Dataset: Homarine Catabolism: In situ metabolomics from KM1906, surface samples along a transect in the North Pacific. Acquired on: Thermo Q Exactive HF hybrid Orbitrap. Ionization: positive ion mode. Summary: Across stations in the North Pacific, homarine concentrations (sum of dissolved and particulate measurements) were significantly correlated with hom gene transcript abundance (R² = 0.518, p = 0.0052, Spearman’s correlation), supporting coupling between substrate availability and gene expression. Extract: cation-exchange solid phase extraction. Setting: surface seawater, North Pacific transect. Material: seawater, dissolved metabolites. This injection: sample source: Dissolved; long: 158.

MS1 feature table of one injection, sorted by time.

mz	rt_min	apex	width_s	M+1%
399.109	1.53	2.2e4	8	-
218.937	1.53	1.8e4	42	-
268.155	1.53	1.6e4	4	-
136.076	1.53	1.5e4	9	-
312.041	1.54	2.0e4	38	-
284.295	1.54	1.5e4	21	-
438.379	1.56	2.6e4	16	-
237.117	1.56	2.2e4	6	-
330.264	1.56	1.7e4	13	-
205.144	1.57	2.0e4	6	-
537.168	1.57	1.5e4	14	-
154.086	1.57	1.5e4	51	-
227.103	1.59	4.2e4	9	-
283.166	1.59	2.8e4	8	-
87.045	1.59	2.6e4	19	-
213.149	1.59	2.3e4	9	-
222.170	1.59	2.0e4	5	-
322.911	1.59	2.0e4	72	-
313.997	1.60	5.2e4	24	-
328.223	1.60	5.0e4	7	-
354.099	1.60	4.3e4	19	-
236.073	1.60	4.1e4	17	-
264.145	1.60	3.7e4	8	-
171.138	1.60	3.6e4	10	-
235.081	1.60	2.7e4	35	-
277.098	1.60	2.5e4	5	-
272.143	1.60	2.5e4	11	-
250.165	1.60	1.9e4	6	-
235.154	1.62	5.3e4	8	-
316.189	1.62	5.3e4	6	-
191.164	1.62	5.0e4	11	-
195.138	1.62	4.3e4	7	-
252.181	1.62	4.1e4	8	-
287.179	1.62	2.8e4	14	-
150.027	1.62	2.2e4	87	-
199.133	1.62	2.2e4	7	-
140.011	1.62	2.0e4	6	-
157.123	1.62	1.9e4	11	-
397.142	1.62	1.8e4	6	-
185.154	1.62	1.7e4	15	-
